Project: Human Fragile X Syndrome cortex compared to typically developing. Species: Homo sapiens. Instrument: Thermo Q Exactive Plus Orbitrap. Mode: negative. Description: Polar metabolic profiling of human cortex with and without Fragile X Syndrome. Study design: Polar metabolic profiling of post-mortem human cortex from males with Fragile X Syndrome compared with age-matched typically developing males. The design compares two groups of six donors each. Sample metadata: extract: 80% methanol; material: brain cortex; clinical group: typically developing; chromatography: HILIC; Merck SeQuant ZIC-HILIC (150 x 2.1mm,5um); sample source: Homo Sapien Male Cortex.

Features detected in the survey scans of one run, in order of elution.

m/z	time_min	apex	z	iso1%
189.053	8.37	6.2e4	-	-
250.039	8.37	4.9e4	-	-
466.165	8.37	4.8e4	-	-
296.025	8.37	4.7e4	-	-
445.110	8.37	4.6e4	-	-
366.139	8.37	3.9e4	-	-
329.087	8.37	8.0e4	1	12
295.032	8.37	6.5e4	-	-
298.029	8.39	3.3e5	-	-
99.044	8.39	2.5e5	-	-
376.006	8.39	1.5e5	-	-
234.008	8.39	1.1e5	-	-
363.102	8.39	9.2e4	1	19
454.980	8.39	8.1e4	1	13
319.027	8.39	7.1e4	-	-
183.017	8.39	6.6e4	-	-
97.039	8.39	6.1e4	-	-
239.016	8.39	6.0e4	-	-
97.149	8.39	6.0e4	-	-
402.103	8.39	5.1e4	-	-
195.083	8.39	4.5e4	-	-
471.070	8.39	4.0e4	-	-
94.029	8.39	4.0e4	-	-
475.147	8.39	3.4e4	-	-
322.001	8.39	3.3e4	-	-
225.904	8.39	3.2e4	-	-
459.170	8.40	1.5e5	-	-
321.130	8.40	3.8e4	-	-
481.164	8.40	3.5e4	-	-
329.078	8.40	3.2e4	-	-
487.178	8.40	3.1e4	-	-
75.007	8.41	2.1e5	-	-
124.001	8.41	1.8e5	-	-
98.023	8.41	1.6e5	-	-
365.135	8.41	1.1e5	-	-
154.086	8.41	7.7e4	-	-
417.061	8.41	7.0e4	1	35
309.109	8.41	6.6e4	-	-
128.047	8.41	6.2e4	-	-
213.186	8.41	5.1e4	-	-
340.561	8.41	4.7e4	-	-
225.061	8.41	4.4e4	-	-
100.039	8.41	4.4e4	-	-
243.062	8.41	4.3e4	-	-
220.178	8.41	4.0e4	-	-
336.097	8.41	3.4e4	-	-
299.097	8.41	3.1e4	-	-
320.066	8.42	1.8e5	1	4
342.048	8.42	9.1e4	-	-
308.033	8.42	5.4e4	-	-
335.095	8.42	4.4e4	-	-
419.044	8.42	4.1e4	-	-
439.055	8.42	3.7e4	-	-
165.018	8.44	3.7e5	-	-
113.034	8.44	2.4e5	-	-
175.014	8.44	1.8e5	-	-
156.066	8.44	1.4e5	-	-
146.024	8.44	1.1e5	-	-
438.115	8.44	9.8e4	1	27
273.000	8.44	7.0e4	-	-
126.055	8.44	6.8e4	-	-
460.110	8.44	4.1e4	-	-
95.024	8.44	4.1e4	-	-
490.151	8.44	4.0e4	1	25
335.053	8.44	3.7e4	-	-
237.071	8.44	3.2e4	-	-
466.124	8.44	9.2e4	-	-
130.050	8.46	3.0e5	-	-
204.051	8.46	2.2e5	-	-
363.074	8.46	1.4e5	1	16
195.137	8.46	5.9e4	-	-
213.078	8.46	5.8e4	-	-
135.029	8.46	5.6e4	-	-
395.100	8.46	5.4e4	-	-
231.062	8.46	4.5e4	-	-
313.071	8.46	4.2e4	-	-
189.003	8.46	3.8e4	-	-
436.113	8.46	3.5e4	-	-
253.145	8.46	3.3e4	-	-
470.061	8.47	8.0e4	-	-
422.099	8.47	3.0e4	-	-
249.022	8.49	3.0e5	-	-
125.006	8.49	2.1e5	-	-
182.045	8.49	1.8e5	-	-
253.002	8.49	1.6e5	-	-
364.092	8.49	1.3e5	-	-
423.095	8.49	1.0e5	-	-
261.073	8.49	8.6e4	-	-
145.117	8.49	8.4e4	-	-
149.986	8.49	4.7e4	-	-
145.086	8.49	4.4e4	-	-
81.952	8.49	4.2e4	-	-
362.078	8.49	3.7e4	-	-
337.078	8.49	3.1e4	-	-
71.012	8.51	1.6e5	-	-
113.023	8.51	1.5e5	-	-
236.067	8.51	1.3e5	-	-
396.006	8.51	1.1e5	1	23
234.991	8.51	1.1e5	-	-
96.976	8.51	9.9e4	-	-
74.992	8.51	8.6e4	-	-
356.976	8.51	7.4e4	-	-
172.957	8.51	6.9e4	-	-
521.034	8.51	6.3e4	1	10
138.055	8.51	5.6e4	-	-
395.064	8.51	5.3e4	-	-
135.044	8.51	4.3e4	-	-
365.090	8.51	4.1e4	-	-
131.070	8.51	4.0e4	-	-
173.045	8.51	4.0e4	-	-
93.972	8.51	3.4e4	-	-
153.091	8.51	3.2e4	-	-
375.950	8.51	3.2e4	-	-
467.127	8.51	3.1e4	-	-
396.018	8.51	2.9e4	-	-
358.047	8.51	2.1e5	-	-
278.999	8.51	9.1e4	-	-
351.057	8.53	1.3e5	1	13
499.052	8.53	6.6e4	1	13
157.050	8.53	5.8e4	-	-
322.022	8.53	4.7e4	-	-
86.023	8.53	4.7e4	-	-
173.118	8.53	3.8e4	-	-
108.019	8.53	3.5e4	-	-
375.038	8.53	3.4e4	-	-
411.984	8.53	3.3e4	-	-
110.035	8.53	3.3e4	-	-
395.029	8.53	3.2e4	-	-
278.002	8.53	3.0e4	-	-
328.128	8.54	4.3e4	-	-
125.003	8.56	9.8e4	-	-
80.964	8.56	9.4e4	-	-
286.978	8.56	8.6e4	-	-
390.081	8.56	7.8e4	1	11
418.001	8.56	6.4e4	-	-
175.100	8.56	6.3e4	-	-
124.020	8.56	5.9e4	-	-
379.093	8.56	5.0e4	-	-
127.003	8.56	4.4e4	-	-
398.003	8.56	3.6e4	-	-
344.060	8.56	3.3e4	-	-
664.118	8.56	3.1e4	-	-
321.014	8.56	2.9e4	-	-
314.097	8.58	7.7e4	-	-
168.042	8.58	3.5e4	-	-
220.146	8.58	3.4e4	-	-
103.998	8.58	3.4e4	-	-
254.078	8.60	1.4e5	1	17
309.076	8.60	3.8e4	-	-
293.043	8.63	1.1e5	-	-
148.043	8.63	6.2e4	-	-
296.942	8.63	4.8e4	-	-
93.016	8.63	3.3e4	-	-
315.025	8.63	3.3e4	-	-
174.063	8.65	1.9e5	-	-
341.109	8.65	1.3e5	1	23
115.039	8.65	8.2e4	-	-
137.060	8.65	4.1e4	-	-
293.030	8.65	3.7e4	-	-
107.035	8.67	3.0e5	-	-
173.965	8.67	2.7e5	-	-
225.099	8.67	2.1e5	-	-
174.022	8.67	1.5e5	-	-
132.055	8.67	1.4e5	-	-
109.039	8.67	1.4e5	-	-
321.037	8.67	1.3e5	1	9
145.987	8.67	4.5e4	-	-
339.063	8.67	4.3e4	-	-
124.039	8.67	4.2e4	-	-
299.056	8.67	3.3e4	-	-
220.147	8.67	3.0e4	-	-
453.074	8.68	5.5e4	-	-
306.095	8.68	2.9e4	-	-
143.107	8.70	2.5e5	-	-
361.046	8.70	1.0e5	1	9
171.066	8.70	8.7e4	-	-
185.118	8.70	5.2e4	-	-
270.216	8.70	5.1e4	-	-
100.039	8.70	3.4e4	-	-
423.031	8.70	3.1e4	-	-
272.089	8.72	1.6e5	1	18
134.046	8.72	1.2e5	-	-
233.191	8.72	5.0e4	-	-
220.178	8.73	4.5e4	-	-
174.027	8.75	2.9e5	-	-
308.072	8.75	2.5e5	-	-
196.022	8.75	2.0e5	-	-
146.038	8.75	2.0e5	-	-
328.059	8.75	1.3e5	-	-
143.070	8.75	8.2e4	-	-
295.094	8.75	6.7e4	-	-
213.186	8.75	6.2e4	-	-
105.037	8.75	5.6e4	-	-
288.066	8.75	5.3e4	-	-
91.029	8.75	4.8e4	-	-
141.091	8.75	4.8e4	-	-
313.058	8.75	4.5e4	-	-
522.131	8.75	3.4e4	1	22
174.024	8.77	3.2e5	-	-
115.075	8.77	2.6e5	-	-
146.050	8.77	2.1e5	-	-
96.992	8.77	1.7e5	-	-
130.045	8.77	9.8e4	-	-
72.008	8.77	7.0e4	-	-
122.984	8.77	6.8e4	-	-
304.115	8.77	5.4e4	-	-
236.030	8.77	3.8e4	-	-
627.123	8.77	7.2e4	1	24
543.116	8.77	4.3e4	-	-
240.045	8.77	3.0e4	-	-
121.028	8.79	3.3e5	-	-
130.055	8.79	1.1e5	-	-
521.133	8.79	1.0e5	-	-
140.011	8.79	7.2e4	-	-
146.102	8.79	6.8e4	-	-
383.084	8.79	6.6e4	-	-
357.133	8.79	3.7e4	-	-
267.197	8.79	3.1e4	-	-
433.061	8.79	3.0e4	-	-
343.076	8.82	2.5e5	-	-
315.081	8.82	1.9e5	-	-
177.047	8.82	1.8e5	-	-
186.025	8.82	1.6e5	-	-
343.064	8.82	8.5e4	-	-
451.087	8.82	8.0e4	1	41
135.029	8.82	6.9e4	-	-
397.115	8.82	6.7e4	1	42
96.008	8.82	6.1e4	-	-
95.960	8.82	5.8e4	-	-
267.012	8.82	5.0e4	-	-
364.130	8.82	3.8e4	-	-
411.067	8.82	3.5e4	-	-
71.012	8.84	2.4e5	-	-
70.028	8.84	1.1e5	-	-
329.112	8.84	7.1e4	-	-
162.957	8.84	7.0e4	-	-
323.092	8.84	5.0e4	-	-
220.178	8.84	4.5e4	-	-
612.171	8.84	3.4e4	-	-
152.995	8.86	7.9e4	-	-
429.105	8.86	7.2e4	-	-
277.083	8.86	4.5e4	-	-
387.046	8.86	4.3e4	-	-
331.055	8.86	3.6e4	-	-
572.163	8.87	4.5e4	1	23
244.059	8.89	2.7e5	-	-
315.069	8.89	8.7e4	1	14
72.008	8.89	8.1e4	-	-
200.092	8.89	7.4e4	-	-
558.064	8.89	6.8e4	-	-
331.046	8.89	5.4e4	-	-
455.175	8.89	4.7e4	-	-
318.022	8.89	3.7e4	-	-
335.129	8.89	3.0e4	-	-
148.049	8.91	2.8e5	-	-
89.042	8.91	2.4e5	-	-
411.079	8.91	2.1e5	1	16
147.042	8.91	1.7e5	-	-
74.992	8.91	1.1e5	-	-
131.034	8.91	1.0e5	-	-
97.149	8.91	7.1e4	-	-
344.079	8.91	5.4e4	1	10
228.064	8.91	4.4e4	-	-
386.062	8.91	3.4e4	-	-
365.058	8.91	3.3e4	-	-
337.078	8.91	2.9e4	-	-
71.012	8.93	2.1e5	-	-
91.021	8.93	1.2e5	-	-
130.055	8.93	1.1e5	-	-
222.044	8.93	7.3e4	-	-
122.984	8.93	6.1e4	-	-
465.112	8.93	5.3e4	-	-
343.091	8.93	4.9e4	-	-
608.109	8.93	3.7e4	-	-
174.113	8.96	3.6e5	-	-
160.060	8.96	1.2e5	-	-
145.050	8.96	6.3e4	-	-
372.074	8.96	5.1e4	1	21
247.039	8.96	4.8e4	-	-
389.097	8.96	4.1e4	-	-
250.145	8.96	3.9e4	-	-
369.068	8.96	3.9e4	-	-
254.221	8.96	3.8e4	-	-
174.055	8.98	3.4e5	-	-
300.049	8.98	3.3e5	-	-
346.055	8.98	9.7e4	-	-
80.964	8.98	7.6e4	-	-
96.008	8.98	4.9e4	-	-
343.125	8.98	3.2e4	-	-
662.149	8.99	3.2e4	-	-
174.052	9.01	2.4e5	-	-
283.105	9.01	1.5e5	-	-
301.053	9.01	1.3e5	-	-
454.171	9.01	1.3e5	-	-
436.145	9.01	9.7e4	-	-
272.054	9.01	6.2e4	-	-
368.036	9.01	5.8e4	1	13
220.146	9.01	3.8e4	-	-
317.039	9.01	3.3e4	-	-
393.053	9.01	3.3e4	1	15
301.065	9.03	1.8e5	-	-
427.026	9.03	9.0e4	-	-
110.999	9.03	5.2e4	-	-
239.102	9.03	4.1e4	-	-
335.003	9.03	3.7e4	-	-
393.040	9.03	3.6e4	-	-
227.129	9.03	3.2e4	-	-
408.150	9.03	3.0e4	-	-
329.060	9.05	2.6e5	1	15
174.066	9.05	1.9e5	-	-
132.024	9.05	1.4e5	-	-
185.056	9.05	1.3e5	-	-
267.072	9.05	7.1e4	-	-
329.048	9.05	5.0e4	-	-
220.178	9.05	4.5e4	-	-
100.984	9.05	3.4e4	-	-
154.011	9.08	2.9e5	-	-
134.033	9.08	1.6e5	-	-
334.126	9.08	1.3e5	-	-
240.112	9.08	9.2e4	-	-
195.125	9.08	8.3e4	-	-
142.050	9.08	8.0e4	-	-
133.026	9.08	8.0e4	-	-
162.957	9.08	6.5e4	-	-
479.238	9.08	6.3e4	-	-
110.071	9.08	6.2e4	-	-
246.146	9.08	6.1e4	-	-
204.051	9.08	3.9e4	-	-
135.044	9.08	3.6e4	-	-
123.055	9.08	3.3e4	-	-
302.069	9.08	3.0e4	-	-
303.167	9.08	3.0e4	-	-
217.083	9.10	3.0e5	-	-
121.028	9.10	2.9e5	1	12
71.012	9.10	1.5e5	-	-
175.090	9.10	5.7e4	-	-
323.048	9.10	3.7e4	-	-
216.135	9.10	3.1e4	-	-
343.020	9.10	3.0e4	-	-
394.134	9.11	1.2e5	1	19
278.088	9.11	3.0e4	-	-
487.100	9.12	2.1e5	1	19
74.992	9.12	1.2e5	-	-
269.089	9.12	9.4e4	-	-
251.079	9.12	7.3e4	-	-
240.000	9.12	6.8e4	-	-
205.960	9.12	6.1e4	-	-
411.129	9.12	4.3e4	1	27
241.120	9.12	3.5e4	-	-
261.097	9.13	3.2e4	-	-
394.122	9.13	3.2e4	1	24
428.027	9.15	2.2e5	-	-
287.038	9.15	1.3e5	-	-
132.034	9.15	1.3e5	-	-
83.024	9.15	1.1e5	-	-
320.988	9.15	5.4e4	-	-
620.138	9.15	5.4e4	1	31
326.026	9.15	5.2e4	-	-
169.985	9.15	4.7e4	-	-
303.024	9.15	4.4e4	-	-
131.980	9.15	4.3e4	-	-
95.024	9.15	4.3e4	-	-
110.035	9.15	4.0e4	-	-
212.962	9.15	3.6e4	-	-
230.022	9.15	3.5e4	-	-
326.961	9.15	3.0e4	-	-
248.984	9.15	4.0e4	-	-
154.011	9.17	3.4e5	-	-
126.030	9.17	6.4e4	-	-
249.985	9.17	6.1e4	-	-
353.076	9.17	4.8e4	-	-
206.163	9.17	3.6e4	-	-
309.019	9.18	6.1e4	1	16
172.010	9.20	1.4e5	-	-
215.067	9.20	1.3e5	-	-
132.024	9.20	1.1e5	-	-
313.045	9.20	1.0e5	-	-
323.028	9.20	9.6e4	1	17
173.008	9.20	9.5e4	-	-
322.045	9.20	6.7e4	-	-
474.147	9.20	6.4e4	-	-
187.987	9.20	4.2e4	-	-
383.973	9.20	4.1e4	-	-
429.059	9.20	3.9e4	-	-
614.144	9.20	3.0e4	-	-
224.023	9.20	3.0e4	-	-
109.076	9.20	3.0e4	-	-
345.025	9.20	4.1e4	1	16
132.035	9.22	9.0e4	-	-
298.070	9.22	8.1e4	1	10
118.050	9.22	6.3e4	-	-
302.534	9.22	6.2e4	-	-
345.037	9.22	5.6e4	1	13
309.032	9.22	4.9e4	-	-
428.057	9.22	4.4e4	-	-
337.056	9.22	3.4e4	-	-
123.901	9.22	3.0e4	-	-
268.086	9.23	3.3e4	-	-
243.099	9.24	2.2e5	-	-
230.114	9.24	2.0e5	1	10
